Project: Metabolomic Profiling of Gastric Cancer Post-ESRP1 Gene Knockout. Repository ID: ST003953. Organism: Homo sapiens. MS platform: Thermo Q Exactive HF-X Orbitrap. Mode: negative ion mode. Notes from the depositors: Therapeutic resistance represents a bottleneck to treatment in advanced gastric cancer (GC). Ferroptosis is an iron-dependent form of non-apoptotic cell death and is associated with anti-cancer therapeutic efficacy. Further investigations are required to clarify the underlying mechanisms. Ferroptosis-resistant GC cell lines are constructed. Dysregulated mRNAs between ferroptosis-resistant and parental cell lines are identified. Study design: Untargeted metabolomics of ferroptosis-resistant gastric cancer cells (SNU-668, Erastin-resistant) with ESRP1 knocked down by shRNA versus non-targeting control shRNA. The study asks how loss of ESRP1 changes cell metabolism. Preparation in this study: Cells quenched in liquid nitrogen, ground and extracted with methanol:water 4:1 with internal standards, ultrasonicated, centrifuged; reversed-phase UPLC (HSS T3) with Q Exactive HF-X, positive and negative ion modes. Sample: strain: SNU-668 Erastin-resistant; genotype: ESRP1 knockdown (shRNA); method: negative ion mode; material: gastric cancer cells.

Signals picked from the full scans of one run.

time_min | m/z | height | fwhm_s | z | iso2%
0.45 | 278.8297 | 1.2e6 | 2 | - | -
0.45 | 308.8015 | 1.1e6 | 2 | - | -
0.45 | 368.7565 | 1.1e6 | 3 | - | -
0.45 | 292.8275 | 1.0e6 | 5 | - | -
0.45 | 384.7310 | 1.0e6 | 3 | - | -
0.45 | 366.7597 | 1.0e6 | 2 | - | -
0.45 | 326.7722 | 9.4e5 | 2 | - | -
0.45 | 442.6893 | 8.8e5 | 2 | - | -
0.45 | 318.8092 | 8.7e5 | 1 | - | -
0.45 | 294.8244 | 8.1e5 | 3 | - | -
0.45 | 138.9201 | 7.7e5 | 7 | - | -
0.45 | 140.9172 | 7.1e5 | 8 | - | -
0.45 | 426.7152 | 6.5e5 | 4 | - | -
0.45 | 266.8167 | 5.8e5 | 1 | - | -
0.45 | 176.8888 | 5.3e5 | 2 | - | -
0.45 | 458.6636 | 5.3e5 | 2 | - | -
0.46 | 189.0043 | 3.4e6 | 3 | - | -
0.46 | 228.0639 | 3.0e6 | 9 | - | -
0.46 | 284.7749 | 2.8e6 | 3 | - | -
0.46 | 231.0603 | 2.6e6 | 2 | - | -
0.46 | 112.8949 | 2.0e6 | 4 | - | -
0.46 | 268.8010 | 2.0e6 | 3 | - | -
0.46 | 346.7746 | 1.8e6 | 8 | - | -
0.46 | 300.7488 | 1.8e6 | 2 | - | -
0.46 | 226.8160 | 1.7e6 | 4 | - | -
0.46 | 286.7720 | 1.7e6 | 7 | - | -
0.46 | 166.8598 | 1.6e6 | 7 | - | -
0.46 | 210.8419 | 1.6e6 | 2 | - | -
0.46 | 168.8569 | 1.5e6 | 7 | - | -
0.46 | 270.7981 | 1.3e6 | 4 | - | -
0.46 | 224.8188 | 1.2e6 | 7 | - | -
0.46 | 191.0013 | 1.1e6 | 3 | - | -
0.46 | 74.0237 | 1.1e6 | 4 | - | -
0.46 | 304.7904 | 1.1e6 | 10 | - | -
0.46 | 266.8039 | 1.1e6 | 2 | - | -
0.46 | 302.7458 | 1.0e6 | 4 | - | -
0.46 | 298.7517 | 1.0e6 | 4 | - | -
0.46 | 360.7518 | 1.0e6 | 8 | - | -
0.46 | 208.8448 | 9.6e5 | 8 | - | -
0.46 | 228.8131 | 9.1e5 | 2 | - | -
